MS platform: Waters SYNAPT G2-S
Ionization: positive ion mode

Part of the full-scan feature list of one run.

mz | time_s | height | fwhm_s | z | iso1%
299.060 | 7 | 2.7e2 | 4 | - | -
140.966 | 10 | 1.8e2 | 10 | - | -
193.129 | 12 | 1.8e2 | 14 | - | -
172.989 | 12 | 1.5e2 | 13 | - | -
192.984 | 12 | 1.2e2 | 13 | - | -
176.969 | 12 | 1.2e2 | 12 | - | -
294.915 | 12 | 8.8e1 | 8 | - | -
371.100 | 13 | 1.6e2 | 20 | - | -
160.975 | 13 | 1.2e2 | 23 | - | -
116.966 | 13 | 1.2e2 | 9 | - | -
176.985 | 14 | 1.3e2 | 11 | - | -
265.251 | 14 | 1.0e2 | 12 | - | -
182.961 | 15 | 1.6e2 | 14 | - | -
186.923 | 15 | 1.5e2 | 13 | - | -
258.953 | 15 | 1.5e2 | 7 | - | -
280.875 | 15 | 1.4e2 | 8 | - | -
198.913 | 15 | 1.1e2 | 10 | - | -
236.946 | 16 | 1.2e2 | 20 | - | -
171.979 | 16 | 1.1e2 | 8 | - | -
248.939 | 16 | 8.9e1 | 15 | - | -
140.980 | 16 | 8.1e1 | 30 | - | -
284.889 | 17 | 1.6e2 | 6 | - | -
270.918 | 17 | 1.4e2 | 8 | - | -
256.901 | 17 | 1.4e2 | 5 | - | -
248.898 | 17 | 1.4e2 | 8 | - | -
172.975 | 17 | 1.2e2 | 27 | - | -
204.945 | 17 | 1.1e2 | 9 | - | -
219.174 | 18 | 4.3e2 | 5 | - | -
220.177 | 18 | 1.6e2 | 9 | - | -
118.966 | 18 | 1.0e2 | 10 | - | -
150.026 | 18 | 9.1e1 | 14 | - | -
131.086 | 18 | 9.0e1 | 7 | - | -
114.948 | 18 | 8.9e1 | 21 | - | -
171.013 | 19 | 9.7e1 | 7 | - | -
216.967 | 19 | 8.8e1 | 9 | - | -
179.125 | 19 | 8.2e1 | 19 | - | -
254.870 | 20 | 1.0e2 | 10 | - | -
111.023 | 20 | 1.0e2 | 17 | - | -
214.919 | 21 | 1.5e2 | 5 | - | -
159.946 | 21 | 1.1e2 | 25 | - | -
114.092 | 21 | 1.0e2 | 30 | - | -
140.951 | 21 | 9.8e1 | 13 | - | -
179.989 | 21 | 9.1e1 | 27 | - | -
244.935 | 22 | 2.5e2 | 23 | - | -
200.972 | 22 | 1.2e2 | 13 | - | -
210.950 | 22 | 1.1e2 | 26 | - | -
185.028 | 22 | 1.1e2 | 13 | - | -
164.944 | 22 | 9.5e1 | 17 | - | -
157.962 | 22 | 9.0e1 | 15 | - | -
186.185 | 23 | 1.2e2 | 22 | - | -
146.996 | 23 | 1.1e2 | 22 | - | -
282.220 | 24 | 1.1e2 | 35 | - | -
254.870 | 24 | 1.0e2 | 10 | - | -
176.970 | 25 | 1.2e2 | 14 | - | -
272.883 | 25 | 1.0e2 | 8 | - | -
197.922 | 25 | 8.3e1 | 6 | - | -
183.909 | 25 | 8.0e1 | 13 | - | -
230.957 | 26 | 1.7e2 | 17 | - | -
194.911 | 26 | 1.5e2 | 9 | - | -
171.977 | 26 | 1.4e2 | 10 | - | -
250.963 | 26 | 1.3e2 | 12 | - | -
365.101 | 26 | 1.1e2 | 7 | - | -
258.951 | 26 | 9.0e1 | 16 | - | -
142.985 | 27 | 1.9e2 | 23 | - | -
144.997 | 27 | 1.3e2 | 9 | - | -
166.946 | 27 | 1.1e2 | 17 | - | -
197.918 | 27 | 9.4e1 | 6 | - | -
220.937 | 27 | 8.0e1 | 7 | - | -
212.937 | 29 | 9.3e1 | 12 | - | -
136.938 | 30 | 9.5e1 | 9 | - | -
371.094 | 30 | 8.0e1 | 8 | - | -
182.980 | 31 | 1.4e2 | 22 | - | -
180.973 | 31 | 1.3e2 | 6 | - | -
194.908 | 32 | 1.5e2 | 12 | - | -
207.985 | 32 | 1.3e2 | 16 | - | -
252.141 | 32 | 9.3e1 | 10 | - | -
274.895 | 32 | 9.2e1 | 9 | - | -
212.920 | 33 | 1.5e2 | 10 | - | -
218.937 | 33 | 1.5e2 | 17 | - | -
174.900 | 33 | 1.1e2 | 14 | - | -
185.114 | 33 | 1.0e2 | 7 | - | -
155.154 | 33 | 1.0e2 | 30 | - | -
195.911 | 33 | 1.0e2 | 17 | - | -
193.941 | 33 | 9.3e1 | 10 | - | -
232.928 | 33 | 8.4e1 | 8 | - | -
299.060 | 34 | 3.0e2 | 6 | - | -
162.100 | 34 | 2.3e2 | 4 | - | -
297.082 | 34 | 2.0e2 | 4 | - | -
190.985 | 34 | 1.4e2 | 18 | - | -
371.100 | 34 | 1.2e2 | 14 | - | -
266.150 | 34 | 8.3e1 | 11 | - | -
119.090 | 35 | 1.7e2 | 6 | - | -
189.988 | 35 | 1.3e2 | 7 | - | -
238.943 | 35 | 8.6e1 | 11 | - | -
191.919 | 36 | 1.9e2 | 17 | - | -
172.952 | 36 | 1.3e2 | 15 | - | -
270.916 | 36 | 1.3e2 | 10 | - | -
232.909 | 36 | 1.0e2 | 10 | - | -
154.979 | 36 | 9.0e1 | 10 | - | -
114.967 | 36 | 8.9e1 | 13 | - | -
130.932 | 36 | 8.8e1 | 7 | - | -
130.982 | 38 | 1.2e2 | 18 | - | -
365.102 | 39 | 2.0e2 | 10 | - | -
195.923 | 39 | 2.0e2 | 8 | - | -
230.929 | 39 | 1.7e2 | 8 | - | -
133.978 | 39 | 1.7e2 | 8 | - | -
184.956 | 39 | 1.6e2 | 31 | - | -
193.131 | 39 | 1.4e2 | 5 | - | -
156.077 | 39 | 8.4e1 | 8 | - | -
191.142 | 40 | 2.6e2 | 8 | - | -
223.063 | 40 | 2.5e2 | 9 | - | -
131.086 | 40 | 1.7e2 | 19 | - | -
163.111 | 40 | 8.3e1 | 7 | - | -
196.132 | 41 | 1.4e2 | 18 | - | -
278.903 | 41 | 9.6e1 | 6 | - | -
213.921 | 41 | 8.0e1 | 7 | - | -
256.895 | 42 | 1.2e2 | 18 | - | -
182.941 | 43 | 4.0e2 | 11 | - | -
137.964 | 43 | 2.7e2 | 15 | - | -
262.860 | 43 | 1.5e2 | 12 | - | -
174.900 | 44 | 3.5e2 | 7 | - | -
224.927 | 44 | 3.5e2 | 9 | - | -
280.834 | 44 | 2.8e2 | 6 | - | -
290.889 | 44 | 2.5e2 | 17 | - | -
208.913 | 44 | 2.4e2 | 9 | - | -
379.019 | 44 | 2.0e2 | 8 | - | -
294.848 | 44 | 2.0e2 | 9 | - | -
156.890 | 44 | 1.9e2 | 7 | - | -
185.912 | 44 | 1.6e2 | 10 | - | -
214.896 | 44 | 1.6e2 | 13 | - | -
140.952 | 44 | 1.5e2 | 9 | - | -
132.968 | 44 | 1.3e2 | 7 | - | -
192.980 | 44 | 1.2e2 | 11 | - | -
266.135 | 44 | 1.1e2 | 18 | - | -
229.894 | 44 | 1.1e2 | 8 | - | -
380.799 | 44 | 1.0e2 | 10 | - | -
155.974 | 45 | 4.3e2 | 12 | - | -
162.878 | 45 | 4.0e2 | 6 | - | -
203.904 | 45 | 3.7e2 | 6 | - | -
100.957 | 45 | 3.6e2 | 7 | - | -
136.953 | 45 | 3.5e2 | 7 | - | -
257.877 | 45 | 3.4e2 | 5 | - | -
231.899 | 45 | 3.2e2 | 5 | - | -
134.975 | 45 | 3.1e2 | 5 | - | -
185.895 | 45 | 3.1e2 | 8 | - | -
275.888 | 45 | 3.1e2 | 5 | - | -
144.867 | 45 | 3.0e2 | 6 | - | -
285.874 | 45 | 3.0e2 | 6 | - | -
108.958 | 45 | 2.9e2 | 8 | - | -
217.860 | 45 | 2.8e2 | 6 | - | -
217.870 | 45 | 2.7e2 | 6 | - | -
290.852 | 45 | 2.6e2 | 6 | - | -
114.957 | 45 | 2.6e2 | 6 | - | -
274.878 | 45 | 2.6e2 | 8 | - | -
196.882 | 45 | 2.5e2 | 6 | - | -
145.990 | 45 | 2.5e2 | 6 | - | -
268.869 | 45 | 2.4e2 | 7 | - | -
290.797 | 45 | 2.3e2 | 5 | - | -
148.960 | 45 | 2.1e2 | 7 | - | -
262.895 | 45 | 2.1e2 | 6 | - | -
195.875 | 45 | 2.0e2 | 5 | - | -
116.964 | 45 | 1.9e2 | 8 | - | -
300.840 | 45 | 1.9e2 | 6 | - | -
120.965 | 45 | 1.8e2 | 5 | - | -
170.866 | 45 | 1.8e2 | 5 | - | -
292.869 | 45 | 1.7e2 | 8 | - | -
148.976 | 45 | 1.6e2 | 8 | - | -
114.948 | 45 | 1.6e2 | 8 | - | -
102.948 | 45 | 1.6e2 | 8 | - | -
176.915 | 45 | 1.6e2 | 5 | - | -
278.875 | 45 | 1.5e2 | 7 | - | -
266.884 | 45 | 1.4e2 | 10 | - | -
292.890 | 45 | 1.4e2 | 8 | - | -
128.952 | 45 | 1.2e2 | 6 | - | -
144.959 | 45 | 1.0e2 | 7 | - | -
302.820 | 47 | 4.4e2 | 7 | - | -
127.980 | 47 | 4.1e2 | 9 | - | -
287.888 | 47 | 4.1e2 | 6 | - | -
464.722 | 47 | 3.7e2 | 5 | - | -
219.869 | 47 | 3.7e2 | 6 | - | -
202.895 | 47 | 3.6e2 | 9 | - | -
130.966 | 47 | 3.6e2 | 7 | - | -
263.876 | 47 | 3.5e2 | 5 | - | -
259.894 | 47 | 3.4e2 | 7 | - | -
238.880 | 47 | 3.3e2 | 7 | - | -
104.963 | 47 | 3.3e2 | 8 | - | -
316.797 | 47 | 3.2e2 | 6 | - | -
272.868 | 47 | 3.2e2 | 6 | - | -
122.974 | 47 | 3.1e2 | 7 | - | -
150.969 | 47 | 3.0e2 | 7 | - | -
194.925 | 47 | 3.0e2 | 8 | - | -
149.953 | 47 | 2.8e2 | 5 | - | -
139.963 | 47 | 2.6e2 | 6 | - | -
252.858 | 47 | 2.4e2 | 5 | - | -
146.938 | 47 | 2.4e2 | 5 | - | -
280.871 | 47 | 2.3e2 | 17 | - | -
177.865 | 47 | 2.3e2 | 5 | - | -
200.879 | 47 | 2.3e2 | 7 | - | -
234.882 | 47 | 2.3e2 | 6 | - | -
105.963 | 47 | 2.2e2 | 4 | - | -
